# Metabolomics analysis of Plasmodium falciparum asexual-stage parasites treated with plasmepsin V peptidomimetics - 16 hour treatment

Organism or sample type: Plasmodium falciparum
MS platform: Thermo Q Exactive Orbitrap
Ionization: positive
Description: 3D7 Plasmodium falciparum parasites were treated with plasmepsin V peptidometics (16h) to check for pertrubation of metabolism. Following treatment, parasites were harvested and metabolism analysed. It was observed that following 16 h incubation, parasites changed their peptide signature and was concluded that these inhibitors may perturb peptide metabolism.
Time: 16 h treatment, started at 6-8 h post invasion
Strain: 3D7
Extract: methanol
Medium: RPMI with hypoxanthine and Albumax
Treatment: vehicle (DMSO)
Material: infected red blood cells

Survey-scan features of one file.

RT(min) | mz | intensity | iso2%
3.86 | 789.617 | 5.5e6 | -
3.86 | 809.586 | 3.1e6 | -
3.86 | 756.551 | 2.4e6 | -
3.86 | 774.598 | 1.4e6 | -
3.86 | 768.548 | 1.2e6 | -
3.86 | 87.400 | 9.3e5 | -
3.86 | 747.571 | 4.9e5 | -
3.87 | 760.582 | 5.0e7 | 15
3.87 | 758.567 | 3.9e7 | -
3.87 | 784.582 | 1.7e7 | -
3.87 | 732.552 | 3.6e6 | -
3.87 | 740.519 | 2.3e6 | -
3.87 | 718.534 | 2.2e6 | -
3.87 | 736.575 | 1.2e6 | -
3.87 | 706.536 | 9.7e5 | -
3.87 | 751.545 | 6.5e5 | -
3.87 | 754.569 | 4.9e5 | -
3.87 | 87.511 | 4.3e5 | -
3.87 | 87.287 | 3.8e5 | -
3.87 | 743.537 | 3.8e5 | -
3.89 | 792.583 | 4.4e5 | -
3.89 | 738.504 | 4.2e5 | -
3.89 | 791.627 | 4.0e5 | -
3.90 | 724.526 | 1.0e6 | -
3.90 | 775.601 | 7.5e5 | -
3.90 | 769.555 | 7.0e5 | -
3.90 | 640.805 | 4.1e5 | -
3.92 | 734.568 | 9.3e6 | -
3.92 | 772.575 | 9.5e5 | -
3.92 | 742.531 | 8.8e5 | -
3.92 | 746.612 | 6.9e5 | -
3.92 | 767.534 | 6.3e5 | -
3.92 | 796.615 | 6.1e5 | -
3.94 | 746.566 | 1.2e6 | -
3.94 | 716.517 | 9.0e5 | -
3.94 | 744.549 | 8.2e5 | -
3.94 | 728.559 | 3.9e5 | -
3.95 | 814.687 | 4.1e6 | -
3.95 | 790.622 | 1.5e6 | -
3.95 | 719.537 | 9.3e5 | 30
3.95 | 765.523 | 4.8e5 | -
3.95 | 658.912 | 4.5e5 | -
3.95 | 90.409 | 4.1e5 | -
3.95 | 680.726 | 3.3e5 | -
3.97 | 267.172 | 9.9e5 | -
3.97 | 676.027 | 4.3e5 | -
3.97 | 641.507 | 4.3e5 | -
3.98 | 734.793 | 3.1e5 | -
4.00 | 654.213 | 7.6e5 | -
4.00 | 651.299 | 6.0e5 | -
4.00 | 700.550 | 5.3e5 | -
4.00 | 650.010 | 5.3e5 | -
4.00 | 675.870 | 5.1e5 | -
4.00 | 636.902 | 4.4e5 | -
4.00 | 628.094 | 4.2e5 | -
4.00 | 717.586 | 3.9e5 | -
4.00 | 799.667 | 3.5e5 | -
4.00 | 820.541 | 3.3e5 | -
4.01 | 811.668 | 1.8e6 | -
4.01 | 662.716 | 6.6e5 | -
4.01 | 632.000 | 6.0e5 | -
4.01 | 690.656 | 5.9e5 | -
4.01 | 661.195 | 5.7e5 | -
4.01 | 636.847 | 5.5e5 | -
4.01 | 649.626 | 5.0e5 | -
4.01 | 651.410 | 4.4e5 | -
4.01 | 667.816 | 3.8e5 | -
4.01 | 829.517 | 3.8e5 | -
4.01 | 702.640 | 3.6e5 | -
4.01 | 706.942 | 3.5e5 | -
4.03 | 702.553 | 8.5e5 | -
4.03 | 680.428 | 8.2e5 | -
4.03 | 695.326 | 7.3e5 | -
4.03 | 656.414 | 6.3e5 | -
4.03 | 700.332 | 6.1e5 | -
4.03 | 671.923 | 6.1e5 | -
4.03 | 684.831 | 5.7e5 | -
4.03 | 675.979 | 5.6e5 | -
4.03 | 685.540 | 4.8e5 | -
4.03 | 785.497 | 4.2e5 | -
4.03 | 702.741 | 4.1e5 | -
4.03 | 691.100 | 3.8e5 | -
4.03 | 671.201 | 3.8e5 | -
4.03 | 822.555 | 3.4e5 | -
4.03 | 661.634 | 3.4e5 | -
4.04 | 649.710 | 9.3e5 | -
4.04 | 680.628 | 9.0e5 | -
4.04 | 658.515 | 8.9e5 | -
4.04 | 663.020 | 8.2e5 | -
4.04 | 654.012 | 7.0e5 | -
4.04 | 671.623 | 6.2e5 | -
4.04 | 649.910 | 6.0e5 | -
4.04 | 684.930 | 5.8e5 | -
4.04 | 749.249 | 5.5e5 | -
4.04 | 666.086 | 5.3e5 | -
4.04 | 641.206 | 5.0e5 | -
4.04 | 676.539 | 5.0e5 | -
4.04 | 631.900 | 5.0e5 | -
4.04 | 646.296 | 4.9e5 | -
4.04 | 698.237 | 4.6e5 | -
